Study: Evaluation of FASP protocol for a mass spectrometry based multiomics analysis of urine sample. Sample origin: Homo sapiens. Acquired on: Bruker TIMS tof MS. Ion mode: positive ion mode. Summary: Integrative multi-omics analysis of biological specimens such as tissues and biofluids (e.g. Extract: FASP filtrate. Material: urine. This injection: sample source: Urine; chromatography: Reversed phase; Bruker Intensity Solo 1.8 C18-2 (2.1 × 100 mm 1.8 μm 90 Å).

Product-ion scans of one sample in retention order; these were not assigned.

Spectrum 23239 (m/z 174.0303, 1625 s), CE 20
136.535|38
134.719|38
125.822|38
112.113|38
60.923|38
55.934|100
55.156|38
54.411|38
52.752|38
50.800|38
42.358|38

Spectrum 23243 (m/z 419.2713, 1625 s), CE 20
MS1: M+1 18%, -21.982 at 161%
419.272|100
408.863|9
383.692|8
380.791|16
370.407|8
348.960|28
340.291|8
338.722|31
287.012|8
285.029|8
257.838|8
248.159|8
244.078|26
121.124|8
109.941|8
40.960|28
40.954|8

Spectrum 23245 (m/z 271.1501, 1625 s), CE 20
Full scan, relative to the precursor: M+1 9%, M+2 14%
254.246|74
244.808|20
242.955|61
220.904|20
217.112|20
180.917|83
120.948|100
102.071|20
47.997|20

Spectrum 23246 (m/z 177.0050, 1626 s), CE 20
175.053|32
172.905|32
135.044|32
80.046|89
79.979|32
55.933|100

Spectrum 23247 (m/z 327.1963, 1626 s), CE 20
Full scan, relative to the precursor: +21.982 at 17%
312.965|13
283.162|13
282.128|13
266.948|42
251.196|100
241.954|55
215.924|13
167.031|70
149.906|64
143.904|13
136.168|13
133.086|52
114.928|29
90.913|13
55.934|67
45.033|68

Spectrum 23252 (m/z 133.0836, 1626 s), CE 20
105.717|15
95.507|15
86.227|15
83.770|15
81.254|15
69.420|15
57.163|15
52.645|15
51.022|100
49.123|15
42.310|15

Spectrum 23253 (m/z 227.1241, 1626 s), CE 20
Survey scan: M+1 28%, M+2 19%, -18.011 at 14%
186.823|16
184.049|74
106.112|16
103.051|72
77.037|100
55.054|78

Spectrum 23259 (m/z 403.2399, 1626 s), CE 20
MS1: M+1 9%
403.240|48
363.755|17
344.949|17
317.131|96
310.690|17
294.079|17
286.049|17
281.902|100
260.873|77
225.008|17
208.978|17
163.025|17
143.976|17
107.111|17
99.095|17
95.904|19
52.917|17
42.931|17

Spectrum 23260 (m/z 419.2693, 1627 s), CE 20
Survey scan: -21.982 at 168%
419.275|100
414.050|6
404.337|6
397.032|6
363.306|6
293.129|35
267.029|6
266.819|6
258.020|6
225.261|6
213.124|6
194.812|6
192.919|31
159.081|6
152.890|6
105.036|7
78.989|6
77.967|6

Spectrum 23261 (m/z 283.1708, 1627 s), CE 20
213.441|7
98.367|5
89.060|24
78.917|5
75.947|23
66.931|5
65.104|5
62.063|5
60.399|5
57.031|30
55.933|22
55.652|5
54.235|5
49.017|5
46.036|30
45.033|100
44.016|39
43.053|32

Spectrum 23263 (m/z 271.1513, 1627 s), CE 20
232.796|19
184.237|19
170.791|19
159.861|19
113.972|19
95.011|32
74.952|77
46.036|100

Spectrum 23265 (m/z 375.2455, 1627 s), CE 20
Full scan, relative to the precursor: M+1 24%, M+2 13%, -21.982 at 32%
375.247|100
337.831|4
327.676|4
314.123|4
305.994|9
285.053|4
233.026|4
116.058|4
85.033|4
54.906|4

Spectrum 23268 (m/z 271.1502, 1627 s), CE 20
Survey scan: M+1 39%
238.820|14
217.747|14
212.923|14
175.013|30
138.961|62
114.037|67
112.128|14
59.002|14
45.034|100

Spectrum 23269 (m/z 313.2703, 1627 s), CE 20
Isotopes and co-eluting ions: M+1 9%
194.032|74
162.033|26
135.095|100
106.005|26
88.869|26
47.067|26

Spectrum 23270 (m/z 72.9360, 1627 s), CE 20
60.245|38
58.585|38
55.935|100

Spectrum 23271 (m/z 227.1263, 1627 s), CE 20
208.960|90
207.277|100
167.484|90
156.499|90
141.851|90
120.413|90
117.162|90
98.383|90
87.196|90
81.379|100
63.609|90
41.810|90
40.233|90

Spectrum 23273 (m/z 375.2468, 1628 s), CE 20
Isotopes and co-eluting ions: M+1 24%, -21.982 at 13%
375.243|100
357.048|3
333.125|3
331.145|3
324.900|9
314.954|17
293.236|3
285.855|17
263.788|3
236.740|3
228.266|3
221.146|13
210.897|6
169.870|3
117.066|3
85.104|15
55.053|17

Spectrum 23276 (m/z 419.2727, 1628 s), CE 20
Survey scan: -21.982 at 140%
419.274|97
396.431|26
395.730|26
387.476|26
378.250|26
371.209|26
312.760|26
238.839|26
198.148|26
170.192|26
156.889|100
139.896|26
103.860|26
60.089|29
54.932|26

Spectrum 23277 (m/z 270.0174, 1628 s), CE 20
266.167|14
254.859|14
254.247|55
251.313|14
219.877|14
183.214|14
178.917|62
178.060|14
176.988|14
170.998|52
159.869|14
153.985|14
135.172|14
109.110|14
109.098|14
105.130|14
56.964|100
43.017|60

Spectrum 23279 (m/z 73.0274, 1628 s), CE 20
58.607|11
57.065|11
54.929|11
53.680|11
46.564|11
45.906|11
45.034|100
40.675|11

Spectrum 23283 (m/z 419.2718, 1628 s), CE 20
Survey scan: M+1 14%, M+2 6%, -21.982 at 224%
419.272|100
339.846|22
310.302|6
282.297|6
240.221|6
185.194|6
167.875|6
149.851|6
142.055|6
139.025|8
137.842|6
86.928|6
57.070|35
43.022|6

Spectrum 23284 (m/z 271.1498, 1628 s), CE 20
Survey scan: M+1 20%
230.097|100
198.976|20
149.078|20
134.081|20
122.066|93
89.909|32
78.112|20
56.942|77
45.033|80

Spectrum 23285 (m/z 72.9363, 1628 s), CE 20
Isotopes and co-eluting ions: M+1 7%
71.380|31
66.448|31
61.817|31
55.936|100
52.861|31

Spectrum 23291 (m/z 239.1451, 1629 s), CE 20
159.979|40
154.609|5
148.541|5
140.322|5
140.081|36
139.324|5
125.016|5
120.230|5
116.060|5
105.331|5
86.400|5
85.592|6
81.745|5
67.891|5
56.942|25
56.030|5
55.218|6
45.033|100

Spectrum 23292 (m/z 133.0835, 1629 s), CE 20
121.159|100
114.244|100
104.473|100
93.894|100
85.386|100
55.314|100

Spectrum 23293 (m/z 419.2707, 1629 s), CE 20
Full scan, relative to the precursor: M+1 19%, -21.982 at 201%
419.266|100
349.327|7
333.248|7
330.291|7
311.932|24
281.801|7
277.884|43
215.130|7
195.062|7
62.005|7
61.058|7
61.038|26
49.026|7

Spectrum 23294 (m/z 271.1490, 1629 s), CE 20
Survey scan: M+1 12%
238.970|15
177.804|15
165.978|15
123.113|32
83.020|52
70.010|15
46.038|95
44.049|73
44.013|100

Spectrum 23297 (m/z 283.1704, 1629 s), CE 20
207.032|13
156.995|20
126.960|25
97.064|23
85.446|7
73.030|13
70.614|3
64.988|3
57.032|18
56.281|4
49.715|3
47.080|3
45.033|100
43.280|3
43.054|15
43.019|19
41.455|6
41.039|34

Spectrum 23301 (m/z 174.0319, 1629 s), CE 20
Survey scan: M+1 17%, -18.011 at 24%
164.467|100
160.098|100
149.401|100
142.854|100
132.425|100
114.307|100
99.182|100
93.704|100
91.150|100
81.164|100
77.746|100
74.057|100
72.429|100
61.649|100

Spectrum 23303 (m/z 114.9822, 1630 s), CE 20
101.048|32
98.323|32
72.935|100
69.950|32
61.495|32
44.561|32

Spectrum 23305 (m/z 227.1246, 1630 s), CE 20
161.913|21
160.811|21
121.065|67
115.962|100
73.073|21
55.935|31
45.032|95

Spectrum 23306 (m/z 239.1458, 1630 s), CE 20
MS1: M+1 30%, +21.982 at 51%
232.733|6
192.237|6
152.964|35
128.907|20
115.952|29
112.047|6
110.985|6
85.945|6
72.936|31
46.036|13
45.033|100

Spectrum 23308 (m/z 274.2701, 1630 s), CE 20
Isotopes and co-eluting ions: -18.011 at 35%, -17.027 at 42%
274.272|80
255.959|17
244.208|17
238.063|17
214.100|39
174.977|44
163.069|100
148.988|96
112.097|17
63.009|17
55.933|50
53.895|17

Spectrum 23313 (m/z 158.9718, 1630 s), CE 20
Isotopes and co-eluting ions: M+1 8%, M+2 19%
101.123|9
72.936|71
70.955|50
56.941|100
46.977|9

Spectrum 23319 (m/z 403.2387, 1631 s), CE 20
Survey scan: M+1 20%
403.240|100
355.298|11
348.036|11
285.709|11
283.990|11
278.974|17
211.165|11
185.928|56
136.109|11
92.972|11
69.887|11
56.975|11

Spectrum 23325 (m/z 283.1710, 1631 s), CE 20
198.181|26
162.991|20
128.101|22
92.790|5
76.226|5
73.027|8
71.193|5
69.140|5
69.069|34
67.056|26
61.479|5
58.223|5
56.509|5
45.046|19
45.033|100
44.899|5
43.059|29
43.054|28

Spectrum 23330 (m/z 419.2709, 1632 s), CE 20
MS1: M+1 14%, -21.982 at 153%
419.269|100
416.173|7
363.785|7
350.927|7
343.692|7
328.206|7
295.218|7
289.916|30
251.258|7
169.979|7
152.040|8
148.833|7

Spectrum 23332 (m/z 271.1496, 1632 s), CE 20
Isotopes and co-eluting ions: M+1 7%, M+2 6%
255.245|40
254.243|100
208.106|9
149.927|27
132.900|38
131.983|21
113.878|9
74.988|9
43.017|59

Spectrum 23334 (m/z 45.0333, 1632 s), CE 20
45.032|100
42.097|18

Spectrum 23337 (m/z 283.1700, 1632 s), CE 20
177.162|26
139.771|6
133.082|27
129.734|6
121.098|29
118.379|6
89.989|6
73.051|41
73.028|16
69.069|31
63.421|6
58.706|6
57.068|7
55.054|31
49.432|7
45.033|100
43.055|33
41.037|46

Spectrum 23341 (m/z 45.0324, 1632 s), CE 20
43.956|100

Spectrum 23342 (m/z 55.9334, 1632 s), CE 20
55.932|100
54.358|35
40.912|35

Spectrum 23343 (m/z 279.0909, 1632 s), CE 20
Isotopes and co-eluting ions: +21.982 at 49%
279.089|20
251.737|9
202.996|39
191.853|9
177.984|29
176.984|28
174.936|9
164.890|9
160.990|38
158.974|12
149.959|40
135.944|39
118.941|47
117.934|41
56.942|100
53.939|19

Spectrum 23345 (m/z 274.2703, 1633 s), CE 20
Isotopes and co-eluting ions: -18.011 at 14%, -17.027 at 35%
274.270|100
225.936|4
224.808|4
90.958|4
70.064|22
68.962|20
57.916|4
56.941|15
44.990|26
44.908|4
41.055|4

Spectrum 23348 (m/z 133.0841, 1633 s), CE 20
93.345|100
69.337|100
62.929|100
56.653|100
54.161|100
49.624|100
47.140|100
42.504|100
41.041|100
40.010|100

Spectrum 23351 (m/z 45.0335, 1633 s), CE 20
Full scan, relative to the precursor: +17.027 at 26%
41.916|100
41.015|100

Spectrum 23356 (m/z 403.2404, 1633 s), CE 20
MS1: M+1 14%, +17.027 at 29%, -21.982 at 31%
403.241|100
385.399|4
357.292|4
352.436|4
310.717|4
284.934|8
248.020|4
246.893|4
236.745|4
217.256|4
150.186|4
138.936|4
100.099|4
61.935|4
52.967|4

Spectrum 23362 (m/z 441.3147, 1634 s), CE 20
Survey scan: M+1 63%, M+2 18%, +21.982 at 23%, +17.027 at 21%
433.406|11
325.336|11
319.250|77
316.037|11
314.274|11
304.191|11
290.297|11
289.205|11
279.789|11
255.205|11
226.939|11
214.761|11
189.804|11
133.086|43
122.955|47
121.064|65
105.067|59
45.033|100

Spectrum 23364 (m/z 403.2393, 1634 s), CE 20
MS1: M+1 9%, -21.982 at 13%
403.243|100
360.259|38
358.951|9
339.341|9
335.720|9
307.848|35
298.997|32
296.862|9
250.885|9
244.228|9
229.113|9
224.907|9
213.859|9
206.940|39
161.202|9
95.078|9
93.002|9

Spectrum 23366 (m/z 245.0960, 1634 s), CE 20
224.149|38
215.083|100
140.009|38
139.894|38
110.945|38
76.070|38
75.075|38
42.005|38

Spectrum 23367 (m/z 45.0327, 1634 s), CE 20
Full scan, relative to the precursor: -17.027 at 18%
44.013|100

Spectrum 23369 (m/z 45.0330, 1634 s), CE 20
45.317|11
43.989|100

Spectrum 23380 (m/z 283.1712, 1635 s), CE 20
256.261|24
168.788|6
136.476|6
127.279|6
91.387|6
73.028|36
70.073|27
69.729|6
69.070|28
55.727|7
55.053|39
54.569|6
53.561|6
51.283|6
46.085|6
45.033|100
43.053|6
41.038|28

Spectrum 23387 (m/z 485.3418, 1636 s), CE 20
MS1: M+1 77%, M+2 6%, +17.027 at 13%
442.980|40
395.361|13
375.239|48
374.828|15
359.208|81
358.409|13
354.161|13
350.892|58
318.304|13
291.229|52
273.843|13
206.159|13
165.088|100
148.844|13
141.157|13
133.885|13
106.060|13
43.054|84

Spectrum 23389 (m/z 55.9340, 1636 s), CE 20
55.935|100
44.933|21
41.645|21

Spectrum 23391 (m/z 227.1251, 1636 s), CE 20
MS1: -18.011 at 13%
221.820|17
209.251|17
192.815|17
187.098|17
121.062|83
94.020|17
53.037|92
45.037|100
43.018|89

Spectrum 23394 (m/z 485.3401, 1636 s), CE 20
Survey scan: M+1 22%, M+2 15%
305.231|12
294.840|11
291.227|20
275.283|4
258.101|4
253.141|12
250.029|4
249.984|4
211.892|4
206.947|4
191.929|11
189.867|15
188.852|4
187.993|4
163.077|16
146.005|4
121.064|25
45.033|100

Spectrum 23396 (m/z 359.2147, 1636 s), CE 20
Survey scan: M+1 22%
353.877|17
299.038|62
273.245|17
223.034|85
183.957|87
180.168|17
160.034|17
136.836|17
109.033|17
67.053|48
57.069|100

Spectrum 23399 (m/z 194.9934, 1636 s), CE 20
148.944|20
135.045|100
124.851|20
115.116|20
102.940|73
85.959|20
45.035|93
42.925|20

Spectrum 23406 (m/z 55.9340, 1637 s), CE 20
55.932|100
50.966|11
46.215|11

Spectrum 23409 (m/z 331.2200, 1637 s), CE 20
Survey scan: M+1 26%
331.221|100
308.986|50
272.967|25
210.937|43
204.965|45
198.992|33
193.942|33
189.122|10
176.925|38
174.031|21
173.981|17
166.998|23
152.916|51
137.129|27
132.902|35
112.966|32
57.034|39
56.940|27

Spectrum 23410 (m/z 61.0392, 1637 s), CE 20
53.326|100

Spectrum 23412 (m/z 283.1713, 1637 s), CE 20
152.982|53
137.095|25
133.982|59
111.079|32
109.717|9
99.211|9
94.906|9
76.212|9
73.027|51
67.547|9
59.855|9
58.053|9
55.921|15
50.628|9
45.033|78
43.053|100
43.018|49

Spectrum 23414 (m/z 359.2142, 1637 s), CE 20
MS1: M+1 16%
318.725|26
300.066|26
275.921|97
251.313|26
208.084|26
202.870|100
148.170|26
127.020|26
92.122|26
71.919|26
61.992|26

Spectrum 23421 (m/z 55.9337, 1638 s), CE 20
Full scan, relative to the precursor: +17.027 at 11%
55.931|100
52.242|100
51.954|100
50.157|100
49.270|100
46.452|100
45.292|100

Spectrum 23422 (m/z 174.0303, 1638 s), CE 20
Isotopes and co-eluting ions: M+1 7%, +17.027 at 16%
129.012|100
77.005|100
68.046|100
59.924|100

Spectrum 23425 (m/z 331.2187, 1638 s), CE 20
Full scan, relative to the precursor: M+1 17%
331.220|100
210.934|21
209.962|15
186.935|26
183.939|5
168.924|19
168.008|16
163.977|20
163.955|33
149.078|4
145.970|16
133.905|12
113.976|27
100.929|20
90.123|4
80.114|4
55.933|11
43.054|15

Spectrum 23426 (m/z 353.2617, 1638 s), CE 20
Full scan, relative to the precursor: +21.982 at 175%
284.904|66
270.012|10
251.772|10
240.943|10
234.800|10
224.957|33
206.032|80
185.984|31
154.129|10
154.012|10
121.062|40
115.964|10
89.063|38
45.033|100

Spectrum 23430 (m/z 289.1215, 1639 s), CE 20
227.201|68
185.928|100
161.841|26
153.174|26
152.035|82
98.917|26
54.892|26

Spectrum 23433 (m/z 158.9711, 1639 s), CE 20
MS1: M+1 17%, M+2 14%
116.130|3
59.053|18
58.033|3
56.942|100
55.934|4

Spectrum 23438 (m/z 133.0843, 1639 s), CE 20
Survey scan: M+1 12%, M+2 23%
128.344|100
108.570|100
72.869|100
55.692|100
44.559|100

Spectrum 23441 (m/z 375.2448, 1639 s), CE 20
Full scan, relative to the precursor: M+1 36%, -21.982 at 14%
375.247|100
351.018|2
319.306|12
311.324|2
297.822|2
280.139|2
234.969|2
175.869|2
155.908|15
138.969|7
51.927|2

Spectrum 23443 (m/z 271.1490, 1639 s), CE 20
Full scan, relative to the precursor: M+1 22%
261.287|17
218.816|17
212.258|17
201.945|100
165.899|77
151.919|98
130.998|17
125.944|52
104.117|17
68.054|21

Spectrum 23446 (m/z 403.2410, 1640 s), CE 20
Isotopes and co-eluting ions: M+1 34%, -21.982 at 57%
403.241|100
370.410|8
365.130|8
352.949|8
336.383|8
316.686|8
294.964|8
283.164|8
183.964|8
159.018|8
121.835|8
115.967|8
61.037|30
